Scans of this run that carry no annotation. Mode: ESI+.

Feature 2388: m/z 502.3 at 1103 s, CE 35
strong (>30%): 252.1 310.3 340.3
medium (5-30%): 153.1 220.2 222.2 234.3 253.2 269.3 293.3 323.4 341.3 468.3 483.4 484.5 485.4
weak (<5%): 163.2 239.2 250.3 251.1 308.4 311.2 324.4 451.3 455.2 469.4 482.2 486.3

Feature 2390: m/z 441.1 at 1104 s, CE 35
strong (>30%): 423.2

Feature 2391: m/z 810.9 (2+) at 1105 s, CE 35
strong (>30%): 680.1 736.6
medium (5-30%): 666.1 681.0 722.6 727.6 737.6 788.0 789.0 793.7 1065.6 1164.6 1165.6 1221.6 1222.5
weak (<5%): 308.3 667.3 671.1 682.3 728.6 793.0 794.7 994.6 995.5 1066.6 1166.6 1223.7

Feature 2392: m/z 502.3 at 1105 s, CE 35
strong (>30%): 252.2
medium (5-30%): 153.2 222.2 234.3 253.2 293.3 310.3 323.3 340.3 484.5 485.4 486.4
weak (<5%): 220.3 269.2 308.3 324.3 341.3 468.3 483.5

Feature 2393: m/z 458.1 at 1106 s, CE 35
strong (>30%): 440.8
medium (5-30%): 423.1
weak (<5%): 439.4

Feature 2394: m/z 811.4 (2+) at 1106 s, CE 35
strong (>30%): 680.1 736.7
medium (5-30%): 665.9 666.7 681.0 722.7 727.8 737.6 788.1 793.7 1065.5 1164.6 1165.6 1221.7
weak (<5%): 308.2 538.4 789.0 792.9 794.4 994.5 1066.6 1166.7 1222.7

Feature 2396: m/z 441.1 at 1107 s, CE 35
strong (>30%): 423.1
weak (<5%): 163.2

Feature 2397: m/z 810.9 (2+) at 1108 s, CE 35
strong (>30%): 680.1 736.4 737.1
medium (5-30%): 666.1 667.1 681.0 722.4 723.1 727.7 728.5 788.0 789.1 793.5 994.6 1065.4 1066.5 1164.5 1165.6 1166.7 1221.7 1222.7
weak (<5%): 456.2 609.3 657.7 689.0 738.2 779.3 1223.6

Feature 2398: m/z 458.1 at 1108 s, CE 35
strong (>30%): 440.9
medium (5-30%): 423.2
weak (<5%): 439.3

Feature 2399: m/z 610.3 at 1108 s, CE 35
strong (>30%): 397.3 448.3
medium (5-30%): 195.1 365.2 368.3 396.7 398.3 436.2 449.4 577.3 578.4 592.3
weak (<5%): 174.2 236.2 336.3 348.3 366.3 395.4 399.3 437.3 450.3 591.4 593.4

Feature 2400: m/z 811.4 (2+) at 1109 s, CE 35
strong (>30%): 679.9 680.6 736.4 737.1
medium (5-30%): 308.3 665.8 666.7 681.6 722.4 723.0 727.5 738.0 787.9 788.7 793.3 794.1 994.5 1065.5 1066.4 1164.6 1165.6 1166.7 1221.6 1222.6
weak (<5%): 456.3 728.5 995.5 1223.6

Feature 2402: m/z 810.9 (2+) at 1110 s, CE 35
strong (>30%): 679.9 680.5 736.4 737.1
medium (5-30%): 666.1 667.1 681.6 722.7 723.5 728.0 779.4 788.2 789.0 792.9 793.6 1065.5 1066.5 1164.6 1165.6 1166.6 1221.7 1222.7 1223.6
weak (<5%): 308.2 421.3 456.2 738.0 994.4

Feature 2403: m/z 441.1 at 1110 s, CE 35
strong (>30%): 423.2
weak (<5%): 163.1

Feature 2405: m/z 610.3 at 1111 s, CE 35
strong (>30%): 397.2 448.2
medium (5-30%): 195.1 236.3 365.3 368.3 398.3 436.3 449.3 577.3 578.3
weak (<5%): 174.2 192.1 196.2 224.2 366.2 395.4 399.3 413.4 434.3 437.3 450.3 579.2 591.4 592.3 593.3

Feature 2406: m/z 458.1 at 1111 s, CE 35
strong (>30%): 440.9
medium (5-30%): 353.6 362.9 386.5 410.2 411.1 423.2 438.7 439.5 447.5
weak (<5%): 322.7 383.7 412.0 442.0 449.5 450.4

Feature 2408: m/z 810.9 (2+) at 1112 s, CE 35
strong (>30%): 680.1 736.7
medium (5-30%): 666.1 667.0 681.0 722.7 727.7 737.7 788.1 793.3 994.4 1065.5 1164.6 1165.6 1221.6 1222.7
weak (<5%): 308.3 456.3 538.4 671.9 789.0 793.9 1066.5 1166.7 1223.8

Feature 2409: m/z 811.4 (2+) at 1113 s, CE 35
strong (>30%): 679.9 736.6
medium (5-30%): 665.9 666.6 680.6 722.7 727.7 737.6 788.2 789.0 793.4 1065.6 1164.6 1165.6 1221.7 1222.6
weak (<5%): 308.2 439.2 681.6 723.8 728.5 779.4 792.8 794.1 994.5 1066.5 1166.6 1223.7

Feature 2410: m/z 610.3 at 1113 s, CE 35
strong (>30%): 397.3 448.3
medium (5-30%): 195.1 236.2 365.4 368.3 398.3 436.2 449.3 577.3 578.4
weak (<5%): 174.2 192.2 196.2 224.2 366.3 395.4 399.4 413.3 434.2 437.1 450.4 591.3 592.3 593.4

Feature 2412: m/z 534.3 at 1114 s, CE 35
strong (>30%): 252.2
medium (5-30%): 253.2 266.3 340.3 516.3 517.3
weak (<5%): 153.2 322.4 323.3 518.4

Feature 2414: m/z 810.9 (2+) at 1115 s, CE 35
strong (>30%): 680.1 736.6
medium (5-30%): 665.8 666.4 681.1 722.7 737.6 788.1 793.1 1065.5 1164.6 1165.7 1221.6 1222.7
weak (<5%): 308.3 421.3 439.4 456.2 667.1 723.6 727.8 728.6 789.0 794.0 994.6 995.6 1066.6 1166.7

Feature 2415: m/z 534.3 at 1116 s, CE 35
strong (>30%): 252.1
medium (5-30%): 253.1 266.2 323.2 340.3 516.4 517.3 518.4
weak (<5%): 153.2

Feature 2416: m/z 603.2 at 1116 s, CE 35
strong (>30%): 297.1 411.2 585.2
medium (5-30%): 187.1 249.3 279.3 298.2 394.1 412.3 586.3
weak (<5%): 250.3 251.1 269.2 393.2 429.2 557.3 587.5

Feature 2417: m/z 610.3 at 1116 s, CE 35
strong (>30%): 397.3 448.3
medium (5-30%): 195.2 236.2 365.3 366.3 368.3 396.3 398.3 436.3 449.3 577.3 578.4
weak (<5%): 174.1 224.3 369.3 380.4 395.4 399.4 450.4 592.2

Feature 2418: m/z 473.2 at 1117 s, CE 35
strong (>30%): 272.0 290.2 292.9 309.4 454.3 455.3 456.2 462.6
medium (5-30%): 193.3 220.2 255.2 293.6 310.8 360.4 368.2 392.3 401.1 402.9 407.5 426.3 427.9 430.4 432.8 450.4 452.0 453.3 460.5 465.4

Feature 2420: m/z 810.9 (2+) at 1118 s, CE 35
strong (>30%): 680.1 736.4 737.1 1164.6
medium (5-30%): 308.2 666.1 681.2 722.6 723.5 727.6 788.1 789.0 793.4 994.5 995.6 1065.5 1066.5 1165.6 1166.6 1221.6 1222.6
weak (<5%): 538.4 666.9 671.9 728.5 737.9 738.5 795.4

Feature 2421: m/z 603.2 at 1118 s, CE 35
strong (>30%): 297.2 411.2 585.2
medium (5-30%): 249.2 279.2 298.1 394.3 412.3 429.2 586.3
weak (<5%): 187.2 222.4 250.3 251.2 269.1 275.3 393.4 557.4

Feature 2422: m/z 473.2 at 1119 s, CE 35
strong (>30%): 272.1 290.0 454.3 455.4
medium (5-30%): 146.2 147.1 221.2 254.1 273.2 293.2 310.4 311.7 366.6 376.5 389.1 414.3 426.4 430.7 440.6 442.6 448.0 451.4 453.1 456.2 457.4 459.6 460.5 463.3

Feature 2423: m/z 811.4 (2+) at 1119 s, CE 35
strong (>30%): 680.1 736.7
medium (5-30%): 666.0 681.1 722.6 737.6 788.2 793.6 1065.5 1066.5 1164.6 1165.7 1221.7 1222.7
weak (<5%): 308.3 421.4 439.3 456.2 667.1 671.7 723.7 727.6 728.6 789.2 792.9 994.5 995.6 1166.6

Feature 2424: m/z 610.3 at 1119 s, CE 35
strong (>30%): 397.4 448.3
medium (5-30%): 195.1 236.3 365.2 366.3 368.3 396.7 398.4 436.3 449.4 577.3 578.4
weak (<5%): 174.1 192.2 224.2 336.2 348.3 369.4 380.4 395.3 399.4 434.3 435.6 437.3 450.4 579.4 592.4

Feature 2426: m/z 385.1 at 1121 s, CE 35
strong (>30%): 193.1

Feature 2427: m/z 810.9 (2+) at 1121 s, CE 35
strong (>30%): 665.9 680.0 736.4 737.1 788.1 1164.6
medium (5-30%): 308.3 666.7 667.8 680.9 722.7 723.6 727.9 793.2 794.6 994.6 1065.5 1066.6 1165.6 1221.7 1222.7
weak (<5%): 555.4 671.0 681.5 793.9 1067.6 1166.7 1223.9

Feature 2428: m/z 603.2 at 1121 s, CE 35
strong (>30%): 297.1 411.2 585.3
medium (5-30%): 187.2 249.2 250.2 279.1 298.2 393.4 394.4 412.3 429.2 586.3
weak (<5%): 232.2 233.1 251.2 275.2 383.4 508.1 557.3 567.3

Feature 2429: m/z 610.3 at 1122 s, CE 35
strong (>30%): 397.3 448.3
medium (5-30%): 195.1 236.1 365.2 366.4 368.3 398.3 436.2 449.3 577.4 578.3 591.2
weak (<5%): 174.2 196.2 224.3 395.2 399.2 413.4 434.3 437.4 450.3 592.3 593.4

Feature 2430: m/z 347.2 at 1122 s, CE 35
strong (>30%): 215.1 311.3 312.3 329.3 330.2
medium (5-30%): 115.1 189.2 216.1 260.3 286.2 313.3 331.4
weak (<5%): 141.2 258.1 259.3 261.3 284.3 287.2

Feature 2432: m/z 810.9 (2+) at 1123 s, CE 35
strong (>30%): 680.1 736.6
medium (5-30%): 666.1 681.0 722.4 723.1 727.6 737.5 788.2 793.7 1065.6 1066.6 1164.6 1165.5 1221.7
weak (<5%): 657.5 667.0 671.2 681.6 714.4 728.3 780.4 789.3 792.9 994.5 1166.6 1222.6

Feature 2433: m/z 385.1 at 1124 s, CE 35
strong (>30%): 193.1
weak (<5%): 178.1

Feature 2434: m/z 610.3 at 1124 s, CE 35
strong (>30%): 397.3 448.3
medium (5-30%): 195.1 236.3 365.3 368.3 396.4 398.4 399.4 436.3 449.4 577.3 578.4
weak (<5%): 174.1 215.3 336.3 348.3 366.3 369.4 395.2 437.2 450.4 592.2 593.2

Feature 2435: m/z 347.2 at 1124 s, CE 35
strong (>30%): 215.2 311.2 312.2 329.3 330.2
medium (5-30%): 115.1 258.2 259.1 260.1 286.2 287.2 313.4
weak (<5%): 189.1 216.1 261.1 284.3 318.6 331.3 334.1 337.7

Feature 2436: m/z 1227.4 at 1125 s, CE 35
strong (>30%): 1195.2 1196.3
medium (5-30%): 579.2 741.1 742.3 1033.2 1034.3
weak (<5%): 387.1 580.2 834.6 903.3 1197.8

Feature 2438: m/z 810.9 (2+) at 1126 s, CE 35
strong (>30%): 680.1 736.7
medium (5-30%): 666.1 681.0 722.7 727.8 737.6 788.2 793.2 1065.5 1164.6 1165.6 1221.6 1222.7
weak (<5%): 308.1 538.4 666.9 681.7 723.5 780.3 789.2 794.0 994.5 1066.6 1166.8 1223.8

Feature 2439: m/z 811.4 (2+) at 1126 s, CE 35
strong (>30%): 680.1 736.6
medium (5-30%): 666.1 681.0 722.7 727.7 737.5 788.2 793.3 1065.6 1164.5 1165.6 1221.7 1222.6
weak (<5%): 308.3 667.1 671.7 723.6 789.1 794.2 994.5 995.6 1066.6 1166.7 1223.7

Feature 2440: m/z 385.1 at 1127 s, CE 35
strong (>30%): 193.2
weak (<5%): 178.1

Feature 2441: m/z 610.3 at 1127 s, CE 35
strong (>30%): 397.3 448.3
medium (5-30%): 195.2 236.2 365.3 368.3 396.6 398.3 436.1 449.3 577.3 578.4
weak (<5%): 174.2 192.2 224.2 337.6 366.3 381.3 395.4 399.3 434.3 437.3 450.3 592.4 593.4

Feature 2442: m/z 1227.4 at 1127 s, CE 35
strong (>30%): 1195.1 1196.1
medium (5-30%): 579.3 663.2 741.1 1033.1 1034.4
weak (<5%): 493.1 562.3 580.2 653.2 686.9 724.1 742.3 810.4 935.5 1071.4 1115.3 1124.1 1128.2 1138.7 1168.2 1208.5

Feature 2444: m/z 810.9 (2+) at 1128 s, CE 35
strong (>30%): 666.1 680.1 736.4 737.1
medium (5-30%): 681.0 722.7 727.5 738.1 788.1 789.1 792.9 793.7 994.5 1065.5 1066.5 1164.5 1165.5 1166.6 1221.7 1222.6 1223.7
weak (<5%): 308.2 658.1 667.0 672.1 723.8 728.5 794.6

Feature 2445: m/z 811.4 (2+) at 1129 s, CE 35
strong (>30%): 680.1 736.7
medium (5-30%): 666.0 722.4 723.2 737.7 788.2 793.3 1065.6 1164.5 1165.5 1221.6
weak (<5%): 308.2 439.2 666.9 681.0 681.6 714.2 727.6 728.3 789.1 794.4 994.4 1066.6 1166.6 1222.7 1223.6

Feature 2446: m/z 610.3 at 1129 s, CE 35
strong (>30%): 397.3 448.2
medium (5-30%): 195.2 236.1 365.3 368.3 396.5 398.3 436.2 449.3 577.4 578.3
weak (<5%): 174.2 224.2 366.3 381.2 395.4 399.4 413.2 434.2 437.4 450.4 591.3 592.4 593.2

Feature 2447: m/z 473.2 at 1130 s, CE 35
strong (>30%): 281.2 293.2 347.8 355.6 377.7 384.4 390.3 392.7 408.2 421.8 454.3 455.2 456.3
medium (5-30%): 222.3 271.3 282.2 299.2 357.8 363.9 393.7 406.9 441.9 447.4 450.2 452.4 453.4 457.3 465.0

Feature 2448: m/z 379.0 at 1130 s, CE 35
strong (>30%): 310.0
medium (5-30%): 311.0 312.0

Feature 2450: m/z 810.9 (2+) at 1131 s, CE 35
strong (>30%): 679.9 680.6 736.6
medium (5-30%): 666.2 722.6 737.6 787.9 788.6 793.6 994.5 1065.5 1066.5 1164.6 1165.6 1221.6 1222.7
weak (<5%): 308.2 538.4 667.1 670.9 679.1 681.7 723.5 727.6 728.4 995.5 1166.6

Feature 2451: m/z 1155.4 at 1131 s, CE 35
strong (>30%): 1137.2
medium (5-30%): 521.3 683.2 684.3 975.1 976.3 1138.2
weak (<5%): 522.3 539.3 701.2

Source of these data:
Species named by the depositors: Solanum melongena
Mass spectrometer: LTQ-FT (Thermo Fisher Scientific)
Sample: cultivar: Senryounigou; organism: Solanum melongena; tissue: fruit
Dataset: Comparison of metabolites among eggplant fruit tissues
Accession: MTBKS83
